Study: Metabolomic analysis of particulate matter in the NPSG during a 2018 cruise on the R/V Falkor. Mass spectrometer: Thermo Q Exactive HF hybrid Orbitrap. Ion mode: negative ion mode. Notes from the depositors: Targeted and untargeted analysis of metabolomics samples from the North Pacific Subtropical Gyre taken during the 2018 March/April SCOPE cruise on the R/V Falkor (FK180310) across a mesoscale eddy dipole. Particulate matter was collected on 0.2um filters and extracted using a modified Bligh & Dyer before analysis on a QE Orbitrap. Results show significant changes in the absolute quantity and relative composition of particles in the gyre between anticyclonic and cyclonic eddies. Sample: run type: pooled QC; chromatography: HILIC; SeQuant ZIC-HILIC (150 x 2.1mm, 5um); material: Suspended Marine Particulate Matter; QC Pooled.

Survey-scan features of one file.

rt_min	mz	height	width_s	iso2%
19.06	98.035	1.3e5	7	-
19.06	61.010	1.2e5	5	-
19.06	160.062	9.8e4	11	-
19.08	129.091	1.1e5	67	-
19.08	259.119	9.4e4	12	-
19.09	166.061	1.8e5	26	-
19.09	150.959	1.6e5	17	-
19.09	225.089	8.6e4	10	-
19.11	157.123	2.5e5	25	-
19.12	60.870	6.0e5	12	-
19.12	101.023	1.0e5	17	-
19.14	61.001	4.5e5	6	-
19.14	243.124	1.2e5	6	-
19.14	217.073	8.0e4	7	-
19.15	174.067	1.1e5	6	-
19.15	98.966	7.7e4	7	-
19.17	94.992	9.2e4	17	-
19.20	322.919	9.0e4	5	-
19.21	60.870	5.5e5	12	-
19.21	213.149	1.0e5	5	-
19.23	60.967	6.1e5	7	-
19.23	173.977	1.3e5	10	-
19.23	222.915	8.1e4	5	-
19.24	69.008	2.1e5	9	-
19.24	67.029	1.7e5	10	-
19.24	84.019	1.5e5	5	-
19.24	123.019	1.1e5	5	-
19.24	104.024	1.0e5	5	-
19.24	280.906	9.3e4	15	-
19.28	61.027	2.5e5	30	-
19.28	94.992	1.1e5	32	-
19.29	135.944	4.3e5	40	-
19.29	78.918	1.6e5	49	-
19.29	94.963	1.3e5	50	-
19.29	105.959	9.2e4	17	-
19.31	110.043	1.3e5	13	-
19.31	277.918	9.2e4	9	-
19.32	61.036	2.3e5	19	-
19.32	184.937	1.4e5	56	-
19.34	60.974	1.4e5	7	-
19.38	137.940	2.0e5	41	-
19.38	60.980	1.8e5	17	-
19.38	227.362	1.6e5	6	-
19.38	105.935	7.9e4	12	-
19.40	102.988	3.1e5	164	-
19.41	257.921	9.1e4	12	-
19.41	87.019	7.9e4	6	-
19.43	89.013	1.5e5	22	-
19.43	151.062	1.1e5	5	-
19.43	116.933	1.0e5	17	-
19.44	94.913	1.5e5	8	-
19.44	133.059	1.3e5	17	-
19.44	105.959	1.1e5	7	-
19.44	191.093	8.0e4	5	-
19.46	107.024	6.8e5	9	-
19.46	110.035	6.3e5	7	-
19.46	95.024	6.3e5	7	-
19.46	125.035	5.9e5	5	-
19.46	124.051	5.8e5	7	-
19.46	111.055	5.0e5	5	-
19.46	138.066	4.2e5	9	-
19.46	99.019	4.0e5	6	-
19.46	111.019	4.0e5	6	-
19.46	137.035	4.0e5	8	-
19.46	67.029	3.1e5	14	-
19.46	166.061	2.9e5	14	-
19.46	152.046	2.6e5	8	-
19.46	94.004	2.3e5	9	-
19.46	123.019	2.3e5	6	-
19.46	96.056	2.1e5	16	-
19.46	179.057	1.9e5	16	-
19.46	84.019	1.8e5	14	-
19.46	160.062	1.5e5	13	-
19.46	127.050	1.5e5	17	-
19.46	96.911	1.4e5	14	-
19.46	135.030	1.3e5	18	-
19.46	249.970	1.3e5	72	-
19.46	193.073	1.3e5	16	-
19.46	85.028	1.1e5	26	-
19.46	225.089	7.8e4	4	-
19.47	149.962	1.0e5	20	-
19.49	109.941	1.2e5	17	-
19.50	100.039	1.8e5	31	-
19.50	84.008	1.6e5	24	-
19.54	61.017	5.9e5	7	-
19.54	61.027	2.5e5	29	-
19.55	60.870	6.2e5	6	-
19.55	172.062	2.6e5	16	-
19.55	157.015	1.6e5	24	-
19.57	108.019	3.8e5	17	-
19.57	97.040	3.8e5	8	-
19.57	69.008	3.2e5	12	-
19.57	92.032	9.3e4	11	-
19.58	66.009	5.6e5	8	-
19.58	60.870	5.4e5	5	-
19.58	203.093	1.5e5	13	-
19.58	120.019	1.2e5	10	-
19.58	215.092	1.1e5	15	-
19.60	116.933	1.4e5	62	-
19.61	60.978	1.6e5	4	-
19.61	176.046	1.2e5	9	-
19.61	94.963	1.2e5	13	-
19.63	60.967	4.7e5	7	-
19.63	202.073	2.2e5	18	-
19.63	133.059	1.7e5	6	-
19.63	108.039	1.1e5	6	-
19.63	171.138	1.1e5	11	-
19.63	164.082	8.8e4	6	-
19.64	119.024	2.5e5	9	-
19.64	61.009	1.8e5	23	-
19.64	94.913	1.8e5	13	-
19.64	108.056	1.3e5	18	-
19.64	89.023	1.2e5	36	-
19.64	98.035	1.0e5	9	-
19.64	183.067	1.0e5	10	-
19.64	76.987	1.0e5	5	-
19.64	87.019	1.0e5	12	-
19.64	151.050	9.7e4	16	-
19.66	150.959	1.3e5	38	-
19.66	193.073	1.2e5	8	-
19.69	61.037	1.2e5	11	-
19.69	280.905	1.2e5	19	-
19.69	232.084	1.0e5	10	-
19.70	339.904	1.4e5	28	-
19.75	80.916	2.3e5	25	-
19.75	61.010	1.4e5	22	-
19.75	95.979	1.0e5	46	-
19.77	60.870	5.9e5	5	-
19.78	125.899	8.2e4	15	-
19.80	129.091	1.3e5	37	-
19.83	137.046	1.3e5	10	-
19.83	72.008	1.0e5	7	-
19.83	128.034	1.0e5	46	-
19.86	85.028	1.6e5	30	-
19.86	215.093	1.1e5	19	-
19.86	289.129	1.1e5	14	-
19.86	97.003	8.1e4	10	-
19.87	66.009	5.3e5	8	-
19.87	80.011	3.3e5	40	-
19.87	222.915	1.6e5	16	-
19.87	213.073	1.0e5	13	-
19.87	154.061	1.0e5	5	-
19.87	172.051	7.7e4	8	-
19.89	108.019	3.9e5	14	-
19.89	60.957	2.7e5	16	-
19.89	191.057	1.8e5	6	-
19.89	178.062	1.6e5	10	-
19.89	76.987	1.4e5	6	-
19.89	174.067	1.3e5	5	-
19.89	179.057	1.3e5	13	-
19.89	185.082	1.2e5	14	-
19.89	135.067	1.1e5	16	-
19.89	117.018	1.0e5	6	-
19.89	104.024	9.6e4	13	-
19.89	100.003	9.3e4	7	-
19.90	95.024	4.8e5	14	-
19.90	140.046	2.3e5	13	-
19.90	61.036	2.1e5	14	-
19.90	98.035	1.9e5	11	-
19.90	139.050	1.9e5	21	-
19.90	84.008	1.7e5	29	-
19.90	165.077	1.3e5	16	-
19.90	193.073	1.1e5	17	-
19.90	256.947	8.3e4	7	-
19.92	166.061	2.0e5	9	-
19.92	191.093	1.3e5	7	-
19.93	174.974	1.5e5	36	-
19.95	116.927	1.3e5	13	-
19.95	174.078	1.1e5	9	-
19.96	60.978	1.2e5	8	-
19.98	248.922	1.3e5	7	-
19.98	108.039	1.3e5	13	-
19.98	228.089	1.1e5	13	-
19.99	119.024	3.4e5	13	-
19.99	61.027	2.8e5	28	-
19.99	172.062	2.0e5	14	-
19.99	60.974	1.8e5	28	-
19.99	156.056	1.1e5	11	-
20.01	135.055	2.1e5	11	-
20.01	63.999	1.2e5	13	-
20.01	183.067	1.2e5	9	-
20.01	188.057	1.1e5	14	-
20.03	61.009	1.7e5	28	-
20.03	94.992	1.4e5	42	-
20.03	114.985	1.4e5	54	-
20.04	61.003	2.5e5	9	-
20.04	280.906	9.6e4	12	-
20.06	60.870	5.8e5	6	-
20.06	101.034	1.5e5	46	-
20.07	150.959	1.4e5	28	-
20.09	127.039	1.3e5	58	-
20.10	191.975	9.2e4	7	-
20.12	98.966	8.9e4	17	-
20.13	101.060	1.8e5	10	-
20.13	256.947	1.1e5	22	-
20.13	158.007	7.7e4	7	-
20.15	60.870	6.3e5	5	-
20.15	198.956	1.7e5	27	-
20.15	149.962	1.6e5	27	-
20.15	192.972	9.9e4	5	-
20.16	105.935	1.1e5	13	-
20.16	138.019	9.4e4	6	-
20.18	188.057	1.2e5	6	-
20.19	125.035	4.8e5	6	-
20.19	124.050	4.1e5	5	-
20.19	111.055	3.7e5	6	-
20.19	69.008	2.5e5	29	-
20.19	198.078	2.0e5	25	-
20.19	178.062	1.9e5	21	-
20.19	165.077	1.8e5	7	-
20.19	134.071	1.5e5	39	-
20.19	176.046	1.2e5	27	-
20.19	137.046	1.2e5	6	-
20.19	84.019	1.1e5	4	-
20.19	158.046	1.1e5	13	-
20.19	95.979	1.0e5	13	-
20.19	185.082	9.1e4	6	-
20.21	78.918	1.6e5	39	-
20.21	213.073	9.4e4	10	-
20.22	61.017	6.9e5	8	-
20.22	60.967	6.4e5	4	-
20.27	60.978	1.5e5	9	-
20.27	142.040	8.4e4	7	-
20.29	256.911	1.2e5	9	-
20.29	92.032	1.1e5	11	-
20.30	66.009	6.4e5	9	-
20.30	95.024	5.6e5	11	-
20.30	98.024	4.3e5	19	-
20.30	99.019	3.7e5	6	-
20.30	152.046	3.1e5	14	-
20.30	113.035	2.4e5	15	-
20.30	94.029	2.2e5	10	-
20.30	94.004	2.1e5	9	-
20.30	227.362	1.8e5	15	-
20.30	76.987	1.7e5	7	-
20.30	112.039	1.4e5	11	-
20.30	200.057	1.4e5	11	-
20.30	89.023	1.2e5	49	-
20.33	61.009	1.8e5	20	-
20.33	116.928	1.1e5	6	-
20.35	108.038	1.2e5	6	-
20.35	183.067	1.1e5	17	-
20.36	171.067	5.4e5	25	-
20.36	162.066	4.3e5	15	-
20.36	202.073	2.8e5	26	-
20.36	173.046	2.7e5	15	-
20.36	146.035	2.6e5	11	-
20.36	69.008	2.6e5	12	-
20.36	172.062	2.6e5	17	-
20.36	173.082	2.4e5	6	-
20.36	123.019	2.3e5	11	-
20.36	67.029	2.1e5	24	-
20.36	193.073	2.0e5	17	-
20.36	228.089	1.9e5	16	-
20.36	127.050	1.9e5	46	-
20.36	89.013	1.8e5	40	-
20.36	96.056	1.8e5	25	-
20.36	188.057	1.6e5	16	-
20.36	165.077	1.6e5	6	-
20.36	174.067	1.6e5	18	-
20.36	108.056	1.4e5	44	-
20.36	154.061	1.2e5	7	-
20.36	164.082	1.1e5	18	-
20.36	135.067	9.8e4	7	-
20.38	188.954	1.8e5	16	-
20.38	214.933	1.3e5	39	-
20.39	172.976	3.8e5	97	-
20.39	120.019	1.5e5	45	-
20.39	133.059	1.4e5	27	-
20.39	98.035	1.3e5	15	-
20.39	119.060	1.3e5	13	-
20.41	60.870	6.2e5	5	-
20.41	129.091	1.2e5	15	-
20.41	135.019	1.1e5	6	-
20.42	61.027	2.9e5	33	-
20.44	238.948	3.6e5	17	-
20.44	60.974	1.6e5	20	-
20.44	277.130	8.9e4	7	-
20.45	146.071	1.9e5	27	-
20.45	100.039	1.5e5	30	-
20.45	159.030	9.9e4	20	-
20.47	60.870	5.1e5	7	-
20.47	114.985	3.8e5	17	-
20.47	189.078	3.3e5	16	-
20.47	160.051	3.0e5	19	-
20.47	280.906	1.9e5	18	-
20.47	179.057	1.3e5	9	-
20.47	142.040	9.9e4	9	-
20.48	239.949	1.2e5	9	-
20.50	93.033	3.2e5	31	-
20.50	101.023	1.6e5	26	-
20.50	203.093	1.3e5	43	-
20.50	115.029	8.6e4	7	-
20.50	142.980	7.9e4	8	-
20.52	127.039	1.4e5	14	-
20.53	304.921	2.6e5	16	-
20.53	240.946	1.4e5	15	-
20.55	110.035	5.4e5	18	-
20.55	196.935	3.5e5	15	-
20.55	137.035	3.1e5	6	-
20.55	239.923	2.7e5	11	-
20.55	135.030	1.6e5	6	-
20.55	370.892	1.4e5	4	-
20.55	147.030	1.4e5	13	-
20.55	346.877	1.3e5	12	-
20.56	141.965	4.2e5	24	-
20.57	61.004	2.0e5	12	-
20.57	158.975	1.5e5	16	-
20.57	128.034	1.0e5	8	-
20.57	157.015	8.0e4	8	-
20.59	84.990	4.8e5	10	-
20.59	292.906	4.4e5	9	-
20.59	206.937	3.6e5	18	-
20.59	399.371	1.8e5	11	-
20.61	288.920	2.7e5	43	-
20.61	247.912	1.7e5	15	-
20.61	459.842	1.5e5	6	-
20.62	142.962	4.9e5	25	-
20.62	259.920	2.3e5	24	-
20.62	280.898	2.1e5	16	-
20.62	333.880	1.5e5	16	-
20.64	187.062	3.9e5	9	-
20.64	173.046	2.4e5	11	-
20.64	173.082	2.0e5	7	-
20.64	244.906	1.2e5	11	-
20.65	181.958	6.1e5	26	-
20.65	313.903	3.3e5	36	-
20.65	220.950	2.1e5	25	-
20.65	121.028	1.2e5	16	-
20.67	90.009	3.4e5	6	-
20.67	61.036	2.7e5	26	-
20.67	161.046	2.7e5	13	-
20.67	238.913	2.1e5	22	-
20.67	190.073	1.9e5	15	-
20.67	406.858	1.5e5	12	-
20.68	284.906	3.2e5	28	-
20.68	116.024	2.8e5	16	-
20.68	380.890	1.3e5	12	-
20.70	345.888	3.8e5	14	-
20.70	353.876	1.6e5	17	-
20.71	630.795	2.3e5	29	-
20.71	451.852	2.2e5	12	-
20.71	325.892	2.2e5	21	-
20.71	185.975	1.6e5	10	-
20.71	399.869	1.5e5	15	-
20.73	434.844	5.9e5	27	-
20.73	590.803	3.6e5	12	-
20.73	208.953	2.7e5	28	-
20.73	504.835	2.4e5	23	-
20.73	73.028	2.2e5	20	-
20.73	270.917	1.8e5	10	-
20.73	300.894	1.7e5	16	-
20.74	354.892	3.8e5	33	-
20.74	484.836	2.9e5	20	-
20.74	288.887	2.1e5	37	-
20.74	379.875	2.0e5	19	-
20.76	287.924	2.5e5	28	-
20.76	655.786	2.4e5	6	-
20.76	537.821	1.7e5	15	-
20.76	165.077	1.1e5	6	-
20.77	557.816	2.1e5	20	-
20.77	335.398	1.6e5	11	-
20.79	60.870	6.5e5	13	-
20.79	419.868	4.1e5	41	-
20.79	186.078	3.4e5	43	-
20.79	127.050	1.5e5	16	-
20.80	458.859	6.5e5	38	-
20.80	251.919	4.2e5	22	-
20.82	353.896	3.6e5	24	-
20.83	431.855	2.6e5	22	-
20.85	402.373	2.4e5	9	-
20.85	67.029	2.3e5	6	-
20.85	715.753	1.6e5	6	-
20.85	135.055	1.6e5	14	-
20.86	107.024	6.6e5	4	-
20.86	239.929	4.6e5	34	-
20.86	98.024	3.7e5	23	-
20.86	525.832	3.0e5	33	-
20.86	61.027	2.9e5	28	-
20.86	398.870	2.7e5	23	-
20.86	96.008	2.2e5	13	-
20.86	377.880	2.0e5	4	-
20.86	74.961	1.6e5	22	-
20.86	101.034	1.4e5	7	-
20.88	186.972	1.5e5	12	-
20.91	180.925	2.8e5	48	-
20.91	377.383	2.0e5	11	-
20.91	60.974	1.9e5	24	-
20.92	304.902	5.3e5	44	-
20.92	284.408	3.3e5	38	-
20.92	451.853	2.4e5	5	-
20.92	198.078	1.6e5	11	-
20.94	795.404	2.6e5	6	-
20.94	286.891	2.5e5	21	-
20.94	112.984	1.6e5	17	-
20.95	606.781	2.5e5	6	-
20.95	157.123	2.0e5	22	-
20.95	273.925	1.8e5	17	-
20.97	157.051	6.8e5	6	-
20.97	93.008	6.1e5	5	-
